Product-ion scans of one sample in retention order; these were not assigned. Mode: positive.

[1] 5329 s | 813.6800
[796.741, 0.044]
[795.711, 0.406]
[755.708, 0.048]
[754.591, 0.071]
[753.633, 0.099]
[728.572, 0.049]
[673.555, 0.052]
[628.559, 0.235]
[183.959, 1.000]

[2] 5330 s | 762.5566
[607.390, 0.077]
[551.328, 0.124]
[495.266, 0.079]
[185.077, 0.043]
[184.073, 1.000]
[100.112, 0.838]

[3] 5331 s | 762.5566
[745.530, 0.051]
[744.666, 0.099]
[702.535, 0.051]
[663.482, 1.000]
[662.710, 0.050]
[607.488, 0.095]
[183.983, 0.253]

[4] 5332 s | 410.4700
[393.358, 0.675]
[392.341, 0.793]
[375.370, 0.091]
[374.304, 0.097]
[369.255, 0.060]
[365.410, 0.050]
[364.353, 0.044]
[352.195, 0.066]
[351.194, 0.064]
[350.272, 0.314]
[347.323, 0.048]
[336.265, 0.059]
[323.271, 0.084]
[311.007, 0.049]
[280.268, 0.054]
[237.125, 0.065]
[216.988, 1.000]
[165.178, 0.044]
[100.138, 0.105]

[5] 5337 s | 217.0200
[200.102, 0.220]
[199.141, 0.739]
[183.178, 0.141]
[176.009, 0.616]
[175.089, 0.118]
[173.165, 0.970]
[158.100, 0.149]
[157.084, 1.000]
[155.175, 0.445]
[143.128, 0.066]
[135.093, 0.090]
[133.083, 0.063]
[121.143, 0.192]
[115.034, 0.113]
[111.044, 0.043]
[109.034, 0.042]
[107.087, 0.042]

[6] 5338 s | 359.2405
[342.246, 0.397]
[341.172, 1.000]
[323.150, 0.147]
[317.127, 0.240]
[316.268, 0.083]
[313.257, 0.115]
[299.139, 0.410]
[297.256, 0.071]
[285.070, 0.203]
[283.182, 0.088]
[281.153, 0.086]
[271.053, 0.249]
[255.065, 0.161]
[247.144, 0.080]
[237.094, 0.104]
[231.183, 0.090]
[213.006, 0.091]
[211.020, 0.147]
[171.135, 0.068]
[137.099, 0.093]
[122.995, 0.159]
[115.076, 0.075]

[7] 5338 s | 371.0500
[371.054, 0.051]
[329.007, 0.108]
[310.997, 0.098]
[268.949, 0.087]
[195.036, 1.000]
[116.968, 0.147]

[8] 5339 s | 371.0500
[355.070, 0.608]
[354.305, 0.074]
[353.167, 0.431]
[352.285, 0.110]
[328.982, 0.980]
[313.156, 0.073]
[311.146, 0.167]
[310.236, 0.056]
[295.030, 0.144]
[283.208, 0.055]
[269.045, 0.042]
[259.755, 0.042]
[259.133, 1.000]
[255.112, 0.088]
[241.066, 0.331]
[236.956, 0.064]
[223.062, 0.052]
[195.014, 0.266]
[182.967, 0.041]
[146.991, 0.233]
[128.965, 0.226]
[106.056, 0.059]

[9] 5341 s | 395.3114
[378.242, 0.147]
[377.259, 1.000]
[359.402, 0.158]
[352.781, 0.069]
[351.347, 0.065]
[349.224, 0.116]
[337.155, 0.118]
[336.167, 0.060]
[335.158, 0.406]
[321.192, 0.090]
[319.067, 0.099]
[307.094, 0.105]
[265.197, 0.099]
[263.138, 0.059]
[251.085, 0.072]
[223.050, 0.070]
[178.996, 0.093]
[164.905, 0.084]
[151.059, 0.118]
[123.106, 0.152]
[109.030, 0.099]
[97.082, 0.061]

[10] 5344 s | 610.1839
[418.996, 0.068]
[415.037, 0.085]
[400.984, 0.114]
[355.070, 1.000]
[299.062, 0.196]
[285.010, 0.286]
[283.263, 0.108]
[281.051, 0.163]
[266.999, 0.064]
[239.095, 0.134]
[221.084, 0.283]
[149.045, 0.154]

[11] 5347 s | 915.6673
[897.896, 0.097]
[896.936, 0.041]
[855.944, 0.046]
[469.314, 1.000]

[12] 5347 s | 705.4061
[579.362, 0.155]
[512.895, 0.046]
[469.328, 0.249]
[453.217, 0.074]
[327.076, 0.053]
[259.065, 1.000]
[197.080, 0.045]
[195.099, 0.041]
[184.074, 0.345]
[181.084, 0.090]
[138.049, 0.041]
[137.058, 0.053]
[123.042, 0.055]

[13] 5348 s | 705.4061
[688.594, 0.051]
[687.684, 0.168]
[686.769, 0.058]
[647.492, 0.058]
[645.483, 0.104]
[631.504, 0.053]
[579.410, 0.082]
[469.944, 0.056]
[469.319, 1.000]
[258.998, 0.592]
[184.047, 0.040]

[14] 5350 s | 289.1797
[280.943, 0.049]
[272.132, 0.246]
[271.198, 1.000]
[247.160, 0.106]
[243.291, 0.125]
[231.190, 0.181]
[230.108, 0.124]
[228.988, 0.634]
[227.268, 0.104]
[207.218, 0.047]
[205.133, 0.107]
[201.131, 0.077]
[195.068, 0.046]
[191.220, 0.078]
[177.165, 0.056]
[163.172, 0.044]
[150.956, 0.043]
[121.156, 0.085]
[107.124, 0.115]
[106.116, 0.483]

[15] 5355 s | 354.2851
[337.250, 0.316]
[175.084, 0.629]
[103.061, 1.000]

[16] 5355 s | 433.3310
[416.223, 0.062]
[415.330, 0.219]
[373.291, 0.077]
[345.247, 0.045]
[323.963, 0.049]
[322.874, 0.499]
[320.875, 0.590]
[318.955, 0.083]
[307.237, 0.221]
[293.131, 0.285]
[289.055, 1.000]
[275.107, 0.996]
[274.276, 0.056]
[238.997, 0.046]
[210.943, 0.087]
[209.008, 0.062]
[148.980, 0.215]
[141.058, 0.676]
[127.036, 0.623]
[99.063, 0.172]
[85.105, 0.327]

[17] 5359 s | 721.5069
[704.630, 0.234]
[703.569, 1.000]
[702.869, 0.109]
[686.660, 0.098]
[685.639, 0.119]
[663.439, 0.286]
[661.504, 0.851]
[647.489, 0.153]
[633.571, 0.205]
[623.562, 0.148]
[605.472, 0.204]
[597.614, 0.111]
[591.264, 0.174]
[575.420, 0.198]
[573.387, 0.122]
[547.463, 0.099]
[535.457, 0.098]
[533.520, 0.127]
[485.368, 0.132]
[405.345, 0.101]
[255.068, 0.097]
[184.012, 0.251]

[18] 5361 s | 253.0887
[211.031, 0.205]
[195.100, 0.043]
[195.036, 0.057]
[168.984, 1.000]
[150.973, 0.049]
[132.963, 0.219]
[126.937, 0.148]
[116.968, 0.088]
[109.101, 0.048]
[108.927, 0.690]
[100.112, 0.065]

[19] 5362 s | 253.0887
[235.096, 0.489]
[217.156, 0.107]
[210.952, 1.000]
[207.067, 0.042]
[194.987, 0.180]
[192.965, 0.158]
[179.106, 0.055]
[168.913, 0.083]
[123.146, 0.047]

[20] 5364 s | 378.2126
[362.237, 0.077]
[361.231, 0.586]
[360.233, 1.000]
[359.318, 0.144]
[343.208, 0.147]
[342.360, 0.167]
[336.235, 0.087]
[333.324, 0.089]
[321.224, 0.099]
[320.171, 0.120]
[319.356, 0.120]
[317.366, 0.111]
[291.272, 0.150]
[279.244, 0.115]
[248.141, 0.140]
[155.108, 0.108]
[115.032, 0.081]
[111.055, 0.082]
[100.978, 0.074]
[100.119, 0.085]
[99.063, 0.152]
[97.061, 0.083]

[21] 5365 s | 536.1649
[476.871, 0.048]
[417.857, 0.049]
[415.037, 0.459]
[359.028, 0.155]
[344.976, 0.220]
[341.018, 0.101]
[326.965, 0.062]
[299.062, 1.000]
[281.051, 0.783]
[239.095, 0.048]
[225.043, 0.054]
[223.063, 0.104]
[221.084, 0.127]
[167.055, 0.119]
[149.045, 0.560]
[147.066, 0.044]
[100.112, 0.042]

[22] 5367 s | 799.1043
[764.843, 0.054]
[739.549, 0.098]
[722.543, 0.076]
[698.191, 0.058]
[657.532, 0.074]
[635.503, 0.075]
[593.591, 0.072]
[473.059, 0.059]
[429.065, 0.430]
[407.340, 0.067]
[369.212, 0.056]
[328.660, 0.053]
[314.924, 0.095]
[295.155, 0.086]
[197.081, 0.066]
[184.073, 1.000]
[181.083, 0.107]
[146.982, 0.154]
[123.041, 0.168]
[100.112, 0.120]

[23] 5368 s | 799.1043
[781.691, 1.000]
[780.675, 0.519]
[765.668, 0.088]
[763.763, 0.155]
[756.596, 0.195]
[755.631, 0.215]
[741.854, 0.102]
[740.731, 0.651]
[739.486, 0.931]
[737.509, 0.150]
[711.853, 0.104]
[669.361, 0.142]
[657.684, 0.116]
[627.667, 0.089]
[553.485, 0.098]
[547.362, 0.110]
[525.490, 0.111]
[429.168, 0.165]
[428.001, 0.086]
[411.217, 0.094]
[279.220, 0.084]
[183.986, 0.248]

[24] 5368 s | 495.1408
[439.203, 0.229]
[383.141, 0.125]
[259.065, 1.000]

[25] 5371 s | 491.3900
[491.395, 0.504]
[482.826, 0.084]
[474.296, 0.192]
[473.341, 1.000]
[455.216, 0.139]
[450.038, 0.076]
[449.361, 0.076]
[445.480, 0.085]
[435.050, 0.186]
[433.208, 0.139]
[432.445, 0.046]
[431.265, 0.331]
[429.398, 0.052]
[417.320, 0.086]
[406.944, 0.052]
[403.341, 0.206]
[392.348, 0.090]
[391.400, 0.060]
[361.199, 0.085]
[333.160, 0.063]
[329.201, 0.084]
[255.187, 0.051]

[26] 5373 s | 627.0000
[610.503, 0.155]
[609.444, 0.682]
[608.504, 0.803]
[592.419, 0.122]
[584.936, 1.000]
[583.531, 0.142]
[569.177, 0.345]
[568.341, 0.214]
[567.337, 0.460]
[566.416, 0.228]
[553.376, 0.216]
[540.866, 0.364]
[539.312, 0.167]
[497.325, 0.294]
[465.135, 0.160]
[450.987, 0.177]
[397.221, 0.125]
[395.334, 0.126]
[381.241, 0.144]
[379.180, 0.140]
[352.977, 0.317]
[341.324, 0.522]

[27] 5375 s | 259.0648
[242.105, 0.475]
[241.070, 1.000]
[231.161, 0.163]
[227.220, 0.070]
[224.229, 0.097]
[217.069, 0.671]
[216.127, 0.073]
[213.260, 0.110]
[203.145, 0.135]
[202.101, 0.057]
[201.142, 0.152]
[199.964, 0.090]
[199.142, 0.255]
[185.092, 0.043]
[173.114, 0.042]
[170.057, 0.043]
[158.044, 0.081]
[156.887, 0.303]
[151.122, 0.078]
[146.999, 0.134]
[136.083, 0.054]
[132.121, 0.055]

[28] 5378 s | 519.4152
[510.702, 0.106]
[503.336, 0.097]
[502.433, 0.326]
[501.501, 1.000]
[500.553, 0.086]
[483.500, 0.099]
[477.477, 0.080]
[473.355, 0.077]
[461.406, 0.360]
[459.451, 0.394]
[457.528, 0.102]
[447.400, 0.072]
[445.367, 0.160]
[431.396, 0.121]
[389.287, 0.071]
[387.264, 0.156]
[371.305, 0.126]
[327.328, 0.071]
[325.185, 0.091]
[313.120, 0.128]
[267.242, 0.082]
[255.152, 0.156]

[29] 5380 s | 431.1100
[361.026, 0.061]
[343.017, 0.041]
[320.919, 0.089]
[316.926, 0.055]
[210.950, 0.190]
[208.953, 0.404]
[98.984, 1.000]

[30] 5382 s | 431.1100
[413.248, 0.196]
[412.365, 0.050]
[371.151, 0.086]
[342.973, 0.161]
[341.059, 0.042]
[321.790, 0.059]
[320.862, 1.000]
[319.801, 0.043]
[318.846, 0.545]
[237.026, 0.416]
[210.879, 0.061]
[208.888, 0.150]

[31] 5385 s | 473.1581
[417.219, 0.055]
[361.157, 0.164]
[341.157, 0.094]
[325.162, 0.047]
[305.092, 0.075]
[296.941, 0.142]
[267.121, 0.088]
[255.120, 0.120]
[237.083, 0.133]
[209.078, 0.106]
[195.036, 1.000]
[181.083, 0.081]
[123.042, 0.116]
[116.968, 0.342]
[103.075, 0.089]

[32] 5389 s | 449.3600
[449.358, 1.000]
[431.313, 0.062]
[389.260, 0.026]
[389.232, 0.034]
[361.297, 0.055]
[347.290, 0.027]
[334.692, 0.032]
[318.388, 0.027]
[316.681, 0.029]
[298.971, 0.028]
[227.042, 0.034]
[197.015, 0.024]
[150.027, 0.053]
[149.023, 0.081]
[123.117, 0.063]
[123.042, 0.046]
[121.103, 0.030]
[119.034, 0.023]
[109.101, 0.039]
[100.112, 0.033]
[97.101, 0.047]
[95.086, 0.035]

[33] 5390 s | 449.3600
[433.039, 0.124]
[432.190, 0.119]
[431.283, 0.884]
[391.171, 0.182]
[389.239, 0.337]
[387.346, 0.069]
[375.251, 0.095]
[361.247, 0.137]
[309.163, 0.301]
[308.111, 0.271]
[307.184, 0.067]
[291.106, 1.000]
[290.128, 0.914]
[289.095, 0.405]
[148.981, 0.083]
[143.094, 0.139]
[142.049, 0.586]
[141.041, 0.769]
[100.118, 0.128]
[99.066, 0.203]
[86.087, 0.116]
[85.116, 0.208]

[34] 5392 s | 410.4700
[393.365, 0.428]
[392.341, 0.754]
[375.363, 0.079]
[374.389, 0.121]
[369.236, 0.131]
[365.316, 0.059]
[364.338, 0.044]
[353.211, 0.128]
[352.246, 0.099]
[351.264, 0.089]
[350.353, 0.243]
[336.347, 0.044]
[325.243, 0.045]
[322.298, 0.047]
[311.167, 0.076]
[293.181, 0.065]
[267.219, 0.064]
[237.256, 0.054]
[223.242, 0.052]
[217.006, 1.000]
[123.123, 0.052]
[100.132, 0.072]

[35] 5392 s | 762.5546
[607.390, 0.080]
[551.328, 0.142]
[495.265, 0.078]
[185.077, 0.057]
[184.073, 1.000]
[100.112, 0.905]

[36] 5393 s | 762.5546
[745.708, 0.049]
[744.669, 0.082]
[702.450, 0.049]
[663.460, 1.000]
[607.437, 0.061]
[183.963, 0.209]

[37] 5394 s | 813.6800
[796.776, 0.085]
[795.760, 0.523]
[755.918, 0.093]
[754.834, 0.087]
[753.649, 0.110]
[728.511, 0.061]
[673.557, 0.090]
[630.930, 0.042]
[628.569, 0.255]
[183.932, 1.000]

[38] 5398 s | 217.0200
[200.185, 0.044]
[199.073, 1.000]
[189.090, 0.099]
[185.206, 0.139]
[175.941, 0.434]
[175.128, 0.347]
[174.213, 0.051]
[173.009, 0.575]
[161.099, 0.139]
[159.200, 0.041]
[157.948, 0.147]
[157.021, 0.955]
[155.057, 0.281]
[147.103, 0.100]
[137.098, 0.063]
[129.077, 0.096]
[123.061, 0.063]
[115.154, 0.051]

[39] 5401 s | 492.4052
[475.418, 0.231]
[448.369, 1.000]
[447.408, 0.133]
[433.350, 0.090]
[419.255, 0.041]

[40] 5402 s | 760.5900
[743.707, 0.073]
[742.719, 0.302]
[702.605, 0.043]
[700.668, 0.071]
[630.364, 0.042]
[619.718, 0.053]
[505.181, 0.153]
[504.274, 0.061]
[503.129, 0.068]
[431.127, 0.046]
[430.137, 0.045]
[429.152, 0.074]
[283.083, 0.109]
[282.115, 0.100]
[281.046, 0.186]
[184.013, 1.000]

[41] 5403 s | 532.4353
[516.354, 0.043]
[515.415, 1.000]
[514.400, 0.538]
[498.268, 0.052]
[497.324, 0.061]
[496.458, 0.048]
[487.508, 0.043]
[475.275, 0.046]
[474.251, 0.079]
[473.313, 0.143]
[472.301, 0.096]
[469.286, 0.050]
[447.263, 0.052]
[433.410, 0.185]
[415.263, 0.041]
[402.323, 0.078]

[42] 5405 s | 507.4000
[507.401, 0.544]
[490.329, 0.150]
[489.446, 1.000]
[488.770, 0.074]
[471.396, 0.137]
[462.421, 0.465]
[461.454, 0.083]
[450.080, 0.183]
[449.398, 0.195]
[448.463, 0.086]
[447.335, 0.286]
[445.316, 0.070]
[434.713, 0.051]
[433.345, 0.090]
[419.373, 0.086]
[407.196, 0.059]
[405.398, 0.066]
[391.304, 0.046]
[271.078, 0.051]
[225.091, 0.067]

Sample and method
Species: Mus musculus
MS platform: LTQ Orbitrap Velos
Study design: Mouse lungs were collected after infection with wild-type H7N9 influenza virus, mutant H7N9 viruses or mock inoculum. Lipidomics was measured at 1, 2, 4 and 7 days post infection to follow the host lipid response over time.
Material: lung
Method: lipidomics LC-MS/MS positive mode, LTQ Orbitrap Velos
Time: 4 days
Treatment: mock infection (PBS)
Study: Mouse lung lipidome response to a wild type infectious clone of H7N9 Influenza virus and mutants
